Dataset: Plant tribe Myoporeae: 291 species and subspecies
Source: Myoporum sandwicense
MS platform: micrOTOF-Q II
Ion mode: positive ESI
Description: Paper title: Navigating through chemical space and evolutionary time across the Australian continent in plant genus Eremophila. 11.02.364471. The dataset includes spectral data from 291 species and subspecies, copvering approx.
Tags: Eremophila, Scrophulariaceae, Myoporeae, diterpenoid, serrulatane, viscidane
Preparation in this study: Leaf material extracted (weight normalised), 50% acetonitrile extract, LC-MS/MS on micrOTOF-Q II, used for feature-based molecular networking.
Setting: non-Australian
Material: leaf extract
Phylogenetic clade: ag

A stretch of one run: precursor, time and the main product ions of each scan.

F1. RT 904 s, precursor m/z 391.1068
91.0545 | 1.00
92.0606 | 0.08
127.0404 | 0.02
149.0235 | 0.07
153.0215 | 0.16
154.0256 | 0.04
195.0373 | 0.02
199.0767 | 0.11
227.0730 | 0.54
228.0745 | 0.11
255.0714 | 0.18
256.0651 | 0.03
256.1048 | 0.02
273.0791 | 0.34
274.0759 | 0.04
318.1812 | 0.02
376.2538 | 0.12
377.2600 | 0.03

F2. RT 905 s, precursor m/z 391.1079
65.0381 | 0.02
78.8830 | 0.02
91.0548 | 1.00
92.0574 | 0.06
121.0481 | 0.01
149.0228 | 0.09
153.0182 | 0.33
199.0788 | 0.14
209.0511 | 0.02
227.0724 | 0.45
228.0759 | 0.08
255.0659 | 0.20
256.0725 | 0.03
272.0995 | 0.02
273.0736 | 0.33
274.0849 | 0.04
376.2606 | 0.12

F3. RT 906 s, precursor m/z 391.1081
65.0393 | 0.02
91.0541 | 1.00
92.0594 | 0.04
149.0217 | 0.08
153.0204 | 0.18
154.0219 | 0.04
177.1040 | 0.02
199.0748 | 0.12
227.0718 | 0.46
228.0705 | 0.08
229.0739 | 0.02
255.0675 | 0.22
256.0687 | 0.04
256.1159 | 0.02
273.0738 | 0.27
274.0803 | 0.06
376.2604 | 0.17

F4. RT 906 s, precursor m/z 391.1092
66.0417 | 0.02
91.0544 | 1.00
92.0580 | 0.07
93.0875 | 0.02
149.0235 | 0.12
151.0309 | 0.02
153.0164 | 0.39
154.0214 | 0.04
199.0741 | 0.17
200.0747 | 0.03
227.0717 | 0.63
228.0710 | 0.08
255.0670 | 0.25
256.0642 | 0.05
273.0752 | 0.31
274.0779 | 0.08
376.2610 | 0.12
377.2661 | 0.03

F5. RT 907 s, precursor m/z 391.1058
91.0545 | 1.00
92.0581 | 0.05
149.0239 | 0.05
153.0206 | 0.25
199.0751 | 0.10
200.0844 | 0.02
227.0707 | 0.53
228.0785 | 0.02
228.1394 | 0.02
229.0759 | 0.02
255.0617 | 0.30
256.0699 | 0.05
273.0758 | 0.34
274.0820 | 0.07
293.1877 | 0.02
376.2570 | 0.21

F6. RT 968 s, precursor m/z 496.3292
104.1058 | 0.39
105.1098 | 0.05
184.0728 | 1.00
185.0827 | 0.05
478.3449 | 0.06

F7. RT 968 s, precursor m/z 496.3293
86.0972 | 0.07
104.1078 | 0.90
105.1086 | 0.05
184.0742 | 1.00
258.1132 | 0.05
478.3256 | 0.14
496.3333 | 0.25

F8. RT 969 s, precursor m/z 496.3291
86.0947 | 0.08
104.1078 | 0.78
105.1081 | 0.12
166.0672 | 0.04
184.0734 | 1.00
184.1516 | 0.08
185.0709 | 0.13
258.1158 | 0.10
478.3248 | 0.09
478.4057 | 0.06

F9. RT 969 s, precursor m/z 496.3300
86.0961 | 0.04
104.1087 | 0.62
105.1071 | 0.04
184.0761 | 1.00
185.0704 | 0.06
313.2649 | 0.05
313.3260 | 0.04
478.3313 | 0.08
479.3550 | 0.05

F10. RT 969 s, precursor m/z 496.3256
86.0936 | 0.09
104.1071 | 0.75
125.0127 | 0.04
184.0741 | 1.00
185.0780 | 0.08
258.1088 | 0.05
313.2680 | 0.05
478.3344 | 0.08

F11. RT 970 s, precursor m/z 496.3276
86.1115 | 0.05
104.1080 | 0.74
184.0735 | 1.00
185.0835 | 0.05
258.1113 | 0.05

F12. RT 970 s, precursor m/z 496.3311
104.1072 | 0.75
184.0730 | 1.00
185.0755 | 0.09
313.2735 | 0.04

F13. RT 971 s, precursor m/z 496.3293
60.0825 | 0.03
86.1001 | 0.05
104.1074 | 0.61
105.1116 | 0.05
184.0733 | 1.00
258.1066 | 0.06
313.2626 | 0.05
478.3302 | 0.09
479.3305 | 0.03

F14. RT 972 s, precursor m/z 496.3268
86.0966 | 0.06
104.1056 | 0.95
105.1106 | 0.10
184.0745 | 1.00
258.1161 | 0.03
313.2675 | 0.06
478.3269 | 0.08
479.3101 | 0.04

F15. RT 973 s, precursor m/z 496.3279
86.0930 | 0.10
104.1069 | 0.79
124.9993 | 0.03
184.0753 | 1.00
185.0721 | 0.06
258.1167 | 0.03
313.2723 | 0.03
478.3394 | 0.09

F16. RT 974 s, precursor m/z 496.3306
86.0954 | 0.17
104.1068 | 0.88
105.1107 | 0.04
125.0003 | 0.06
184.0729 | 1.00
185.0733 | 0.06
478.3428 | 0.05
479.3940 | 0.04

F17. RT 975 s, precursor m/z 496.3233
104.1066 | 0.86
105.1102 | 0.06
184.0734 | 1.00
185.0789 | 0.06
313.2605 | 0.04
478.3203 | 0.09
478.4081 | 0.05

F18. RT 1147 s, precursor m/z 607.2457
607.2587 | 1.00

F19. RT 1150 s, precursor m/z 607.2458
547.2330 | 1.00

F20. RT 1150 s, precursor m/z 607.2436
547.2285 | 1.00
547.2884 | 0.86
580.2899 | 1.00

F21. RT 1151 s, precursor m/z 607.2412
547.2146 | 0.82
547.2756 | 1.00

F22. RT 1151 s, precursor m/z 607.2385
159.0797 | 0.59
547.2283 | 1.00

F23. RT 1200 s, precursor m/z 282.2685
67.0536 | 0.29
69.0704 | 1.00
71.0847 | 0.38
81.0706 | 0.22
83.0848 | 1.00
85.0993 | 0.20
86.0611 | 0.24
93.0702 | 0.21
95.0850 | 0.41
97.1011 | 0.71
100.0766 | 0.33
107.0862 | 0.20
109.0997 | 0.29
111.0820 | 0.33
111.1183 | 0.26
114.0896 | 0.41
121.1026 | 0.27
135.1171 | 0.21

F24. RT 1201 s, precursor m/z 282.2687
67.0533 | 0.22
69.0706 | 0.96
71.0855 | 0.32
81.0705 | 0.35
83.0862 | 1.00
86.0594 | 0.16
93.0711 | 0.19
95.0853 | 0.42
97.0657 | 0.23
97.1027 | 0.67
100.0762 | 0.36
107.0861 | 0.26
109.1005 | 0.23
111.0826 | 0.15
111.1167 | 0.24
114.0915 | 0.25
121.1005 | 0.22
135.1172 | 0.17

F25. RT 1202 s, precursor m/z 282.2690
69.0704 | 0.94
71.0848 | 0.52
79.0531 | 0.16
81.0703 | 0.43
83.0866 | 1.00
86.0596 | 0.22
93.0715 | 0.30
95.0877 | 0.31
97.0661 | 0.24
97.1014 | 0.58
100.0764 | 0.39
107.0854 | 0.22
109.1030 | 0.23
111.0816 | 0.25
111.1164 | 0.26
114.0921 | 0.35
121.1042 | 0.19
135.1193 | 0.21

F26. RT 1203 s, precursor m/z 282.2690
67.0554 | 0.20
69.0692 | 0.91
71.0863 | 0.25
81.0703 | 0.30
83.0855 | 1.00
86.0611 | 0.17
93.0703 | 0.20
95.0844 | 0.44
97.0650 | 0.29
97.1015 | 0.60
100.0765 | 0.28
107.0843 | 0.23
109.1025 | 0.20
111.0795 | 0.15
111.1186 | 0.21
114.0906 | 0.29
121.1015 | 0.19
135.1170 | 0.23

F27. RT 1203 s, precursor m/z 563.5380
83.0833 | 0.05
85.1019 | 0.04
142.1265 | 0.07
247.2416 | 0.12
265.2582 | 0.09
282.2791 | 1.00
283.2863 | 0.18

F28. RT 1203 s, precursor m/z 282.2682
69.0697 | 1.00
71.0850 | 0.23
81.0699 | 0.33
83.0854 | 0.91
85.1019 | 0.17
86.0602 | 0.20
93.0706 | 0.27
95.0860 | 0.34
97.0657 | 0.28
97.1011 | 0.75
100.0773 | 0.41
107.0844 | 0.24
111.0802 | 0.20
111.1175 | 0.27
114.0903 | 0.20
121.1023 | 0.18
128.1057 | 0.17
135.1152 | 0.24

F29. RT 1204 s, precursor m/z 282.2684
67.0554 | 0.21
69.0696 | 0.98
71.0861 | 0.43
81.0705 | 0.41
83.0854 | 1.00
85.1021 | 0.25
95.0847 | 0.39
97.0649 | 0.32
97.1027 | 0.58
100.0771 | 0.36
107.0866 | 0.23
109.1017 | 0.21
111.0799 | 0.19
111.1165 | 0.18
114.0947 | 0.25
121.1005 | 0.25
128.1075 | 0.20
135.1178 | 0.28

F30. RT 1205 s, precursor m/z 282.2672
69.0700 | 1.00
71.0853 | 0.34
81.0692 | 0.43
83.0866 | 0.88
85.1011 | 0.16
86.0596 | 0.24
93.0711 | 0.22
95.0861 | 0.43
97.0662 | 0.17
97.1005 | 0.61
100.0766 | 0.32
107.0859 | 0.21
109.1031 | 0.16
111.0790 | 0.26
111.1169 | 0.18
114.0920 | 0.31
125.0956 | 0.22
135.1162 | 0.17

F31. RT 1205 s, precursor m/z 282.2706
69.0702 | 0.82
71.0868 | 0.31
79.0552 | 0.13
81.0703 | 0.26
83.0846 | 1.00
85.1013 | 0.14
93.0711 | 0.26
95.0866 | 0.37
97.0645 | 0.19
97.1017 | 0.61
100.0745 | 0.27
107.0862 | 0.19
109.1002 | 0.19
111.1190 | 0.27
114.0914 | 0.23
121.1001 | 0.30
125.0983 | 0.13
135.1172 | 0.26

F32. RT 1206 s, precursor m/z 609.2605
279.1479 | 1.00
508.4158 | 0.90
591.2636 | 0.73
592.2566 | 0.78

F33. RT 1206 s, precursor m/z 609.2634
61.0060 | 0.04
591.2541 | 0.07
592.2777 | 0.04
609.2697 | 1.00

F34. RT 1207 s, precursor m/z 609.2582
175.1455 | 0.90
332.2118 | 0.81
591.2467 | 1.00
607.2340 | 0.84

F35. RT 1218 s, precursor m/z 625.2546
315.2771 | 0.55
521.3374 | 0.52
565.2461 | 0.79
566.3053 | 0.80
607.2444 | 1.00
608.2621 | 0.79

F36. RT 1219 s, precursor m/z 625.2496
538.2433 | 0.92
538.3904 | 0.72
547.8578 | 0.82
565.2435 | 1.00
609.2703 | 0.73

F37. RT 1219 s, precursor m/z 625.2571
466.3023 | 0.60
538.2529 | 0.85
538.3060 | 0.85
565.2511 | 0.96
608.2462 | 1.00

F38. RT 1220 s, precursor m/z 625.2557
313.3034 | 0.66
476.2083 | 0.63
493.2935 | 0.65
538.2417 | 0.76
565.2362 | 1.00
566.2410 | 0.73
607.2630 | 0.63
608.2421 | 0.81

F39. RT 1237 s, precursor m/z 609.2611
591.2681 | 0.12
592.2745 | 0.07
607.2627 | 0.05
609.2670 | 1.00

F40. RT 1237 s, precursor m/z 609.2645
591.2554 | 0.15
592.2408 | 0.04
609.2682 | 1.00

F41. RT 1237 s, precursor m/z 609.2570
381.2795 | 0.19
502.3736 | 0.18
550.3409 | 0.27
559.2466 | 0.18
591.2573 | 1.00
591.3536 | 0.31
592.2684 | 0.37

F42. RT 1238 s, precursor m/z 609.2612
531.2372 | 0.17
550.2426 | 0.20
578.3185 | 0.17
591.2568 | 1.00
592.2653 | 0.42
592.3163 | 0.25

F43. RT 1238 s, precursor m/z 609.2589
443.1841 | 0.01
531.1926 | 0.01
549.2488 | 0.02
559.2543 | 0.02
591.2619 | 0.11
591.4314 | 0.02
592.2620 | 0.05
607.2885 | 0.02
609.2667 | 1.00

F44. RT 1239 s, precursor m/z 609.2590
531.2367 | 0.18
532.2801 | 0.14
550.0379 | 0.15
591.2605 | 1.00
592.2611 | 0.41
593.3055 | 0.11

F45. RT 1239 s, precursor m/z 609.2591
202.8244 | 0.11
531.2236 | 0.21
542.1089 | 0.09
549.2365 | 0.10
549.2829 | 0.09
559.3010 | 0.08
591.2564 | 1.00
592.2754 | 0.22
592.3522 | 0.13

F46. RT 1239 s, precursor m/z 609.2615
531.2416 | 0.04
550.2527 | 0.01
559.2538 | 0.01
591.2551 | 0.14
592.2649 | 0.06
592.4015 | 0.01
593.2698 | 0.01
594.5693 | 0.01
609.2703 | 1.00

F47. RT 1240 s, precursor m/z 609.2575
519.2492 | 0.07
531.2341 | 0.14
549.2585 | 0.08
550.2516 | 0.08
559.2366 | 0.20
560.1732 | 0.10
591.2543 | 1.00
592.2715 | 0.32
593.2701 | 0.07

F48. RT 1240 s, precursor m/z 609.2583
461.1894 | 0.05
505.2745 | 0.07
531.2430 | 0.14
531.3104 | 0.06
549.2407 | 0.08
550.2476 | 0.07
559.2363 | 0.09
560.2680 | 0.06
576.5886 | 0.05
591.2565 | 1.00
592.2648 | 0.25
593.2717 | 0.06

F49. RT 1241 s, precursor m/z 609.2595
496.0870 | 0.08
531.2424 | 0.19
531.3282 | 0.10
549.2754 | 0.10
559.2252 | 0.12
560.2301 | 0.12
591.2544 | 1.00
592.2791 | 0.40

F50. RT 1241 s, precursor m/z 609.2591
376.2715 | 0.09
459.4558 | 0.11
503.2171 | 0.10
531.2294 | 0.11
532.2431 | 0.16
549.2518 | 0.14
559.2303 | 0.17
591.2621 | 1.00
592.2676 | 0.26
593.2690 | 0.20

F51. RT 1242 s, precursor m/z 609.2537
549.2493 | 0.10
550.2509 | 0.11
559.2312 | 0.17
591.2692 | 1.00
592.2623 | 0.47
593.2731 | 0.10
607.6280 | 0.12

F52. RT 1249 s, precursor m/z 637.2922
281.1090 | 0.06
393.0516 | 0.09
393.1063 | 0.05
525.1729 | 0.06
581.2452 | 1.00
582.2404 | 0.29
582.3255 | 0.10

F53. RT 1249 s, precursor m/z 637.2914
307.2134 | 0.05
337.0283 | 0.05
393.0825 | 0.07
469.1271 | 0.06
525.1814 | 0.15
526.1931 | 0.08
581.2438 | 1.00
581.4696 | 0.04
582.2435 | 0.31
583.2469 | 0.08

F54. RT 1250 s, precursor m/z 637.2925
421.9847 | 0.05
525.1663 | 0.08
581.2461 | 1.00
582.2454 | 0.59

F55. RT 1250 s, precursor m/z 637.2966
83.0469 | 0.03
361.6877 | 0.03
393.0773 | 0.05
393.1200 | 0.04
449.1561 | 0.03
525.1943 | 0.12
526.1972 | 0.04
581.2476 | 0.80
581.4127 | 0.10
582.2487 | 0.34
582.4562 | 0.04
583.2661 | 0.06
637.3041 | 1.00

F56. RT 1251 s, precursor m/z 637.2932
351.1741 | 0.04
394.0820 | 0.04
525.1783 | 0.18
526.2432 | 0.04
581.2423 | 1.00
582.2453 | 0.30
583.2481 | 0.06

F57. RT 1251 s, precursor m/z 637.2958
247.1640 | 0.03
393.0783 | 0.05
525.1849 | 0.11
526.1880 | 0.04
581.2408 | 0.81
581.5595 | 0.05
582.2413 | 0.20
583.2382 | 0.04
584.3220 | 0.03
637.3020 | 1.00

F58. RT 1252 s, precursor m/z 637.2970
393.0796 | 0.07
525.1759 | 0.26
581.2388 | 1.00
581.4505 | 0.07
582.2500 | 0.28
582.3676 | 0.06

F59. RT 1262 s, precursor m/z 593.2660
591.2546 | 0.12
593.2728 | 1.00

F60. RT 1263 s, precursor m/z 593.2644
533.2522 | 0.44
591.2546 | 1.00
591.4451 | 0.26

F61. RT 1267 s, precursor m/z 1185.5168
593.2813 | 1.00
593.4999 | 0.04
594.2756 | 0.41
595.2840 | 0.10

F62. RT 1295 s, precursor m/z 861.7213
103.0438 | 0.05
321.3183 | 0.15
330.7222 | 0.04
339.3277 | 0.04
340.3456 | 0.05
395.3595 | 0.08
413.3623 | 1.00
413.4856 | 0.07
414.3707 | 0.29
415.3845 | 0.04
431.3792 | 0.04
673.4448 | 0.04

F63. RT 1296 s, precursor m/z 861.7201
103.0308 | 0.03
321.3188 | 0.12
339.3270 | 0.07
395.3429 | 0.06
413.3603 | 1.00
414.3670 | 0.22
415.3955 | 0.03
431.3760 | 0.03

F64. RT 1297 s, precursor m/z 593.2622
304.3025 | 1.00
533.2536 | 0.66
534.2498 | 0.51

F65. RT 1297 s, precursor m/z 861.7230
321.3097 | 0.13
322.3126 | 0.04
339.3198 | 0.05
395.3524 | 0.06
413.3617 | 1.00
413.4618 | 0.10
414.3692 | 0.23
415.3752 | 0.06
432.3912 | 0.04

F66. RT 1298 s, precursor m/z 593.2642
533.2544 | 1.00
534.2673 | 0.47
534.3224 | 0.34

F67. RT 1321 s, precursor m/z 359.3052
67.0558 | 0.12
69.0685 | 0.17
71.0847 | 1.00
72.0850 | 0.08
81.0700 | 0.41
83.0859 | 0.29
85.1016 | 0.77
89.0617 | 0.07
95.0857 | 0.88
96.0937 | 0.06
97.1012 | 0.46
99.1176 | 0.13
109.1009 | 0.37
110.1027 | 0.07
111.1181 | 0.14
123.1185 | 0.18
267.2719 | 0.19
341.3056 | 0.17

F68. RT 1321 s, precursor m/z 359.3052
67.0531 | 0.36
69.0687 | 0.12
71.0843 | 1.00
81.0700 | 0.49
83.0852 | 0.33
85.1012 | 0.82
95.0852 | 0.79
97.1005 | 0.48
99.1159 | 0.14
109.1021 | 0.35
110.1047 | 0.07
111.1161 | 0.15
113.1334 | 0.08
123.1173 | 0.13
125.1362 | 0.07
137.1312 | 0.08
267.2673 | 0.19
341.3113 | 0.09

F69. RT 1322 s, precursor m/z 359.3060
57.0703 | 0.09
67.0532 | 0.23
69.0703 | 0.08
71.0853 | 1.00
81.0702 | 0.46
83.0845 | 0.35
85.1009 | 0.71
95.0857 | 0.87
96.0881 | 0.09
97.0999 | 0.37
99.1165 | 0.11
109.1012 | 0.57
111.1178 | 0.28
123.1173 | 0.23
137.1328 | 0.13
267.2679 | 0.27
268.2752 | 0.09
341.3040 | 0.16

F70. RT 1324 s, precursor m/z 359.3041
57.0689 | 0.13
67.0542 | 0.21
69.0686 | 0.23
71.0853 | 1.00
72.0876 | 0.07
81.0699 | 0.35
83.0851 | 0.36
85.1008 | 0.95
95.0862 | 0.82
96.0928 | 0.07
97.1017 | 0.40
99.1180 | 0.22
109.1011 | 0.43
111.1169 | 0.20
123.1155 | 0.21
137.1306 | 0.11
267.2680 | 0.23
341.3052 | 0.18

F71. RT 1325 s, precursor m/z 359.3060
67.0540 | 0.14
69.0703 | 0.30
71.0856 | 1.00
81.0695 | 0.48
83.0868 | 0.34
85.1012 | 0.90
86.1052 | 0.10
95.0857 | 0.85
97.1016 | 0.39
99.1160 | 0.17
109.1008 | 0.50
111.1155 | 0.15
113.1302 | 0.07
123.1155 | 0.17
137.1330 | 0.12
267.2698 | 0.23
285.2797 | 0.11
341.3079 | 0.19

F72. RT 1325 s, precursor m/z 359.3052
67.0533 | 0.12
69.0719 | 0.16
71.0855 | 1.00
72.0891 | 0.13
81.0709 | 0.22
83.0847 | 0.26
85.1012 | 0.85
86.1047 | 0.09
95.0862 | 0.59
96.0898 | 0.13
97.1018 | 0.32
99.1164 | 0.10
109.1012 | 0.46
111.1174 | 0.14
123.1169 | 0.23
137.1290 | 0.12
267.2740 | 0.20
341.3021 | 0.19

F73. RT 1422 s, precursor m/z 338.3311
69.0702 | 0.87
71.0838 | 0.26
81.0695 | 0.36
83.0854 | 0.85
85.1017 | 0.43
86.0596 | 0.27
95.0870 | 0.35
97.0649 | 0.29
97.0996 | 1.00
100.0763 | 0.41
109.1020 | 0.28
111.0840 | 0.26
111.1169 | 0.30
114.0912 | 0.48
121.1027 | 0.35
125.1289 | 0.23
135.1167 | 0.26
142.1202 | 0.21

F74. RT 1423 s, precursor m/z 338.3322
69.0698 | 0.75
71.0844 | 0.43
81.0696 | 0.23
83.0855 | 1.00
85.1005 | 0.28
93.0692 | 0.18
95.0858 | 0.42
97.0669 | 0.27
97.1019 | 0.86
100.0756 | 0.43
109.1009 | 0.24
111.0797 | 0.33
111.1183 | 0.36
114.0920 | 0.36
121.1010 | 0.20
128.1083 | 0.24
135.1178 | 0.31
149.1334 | 0.25
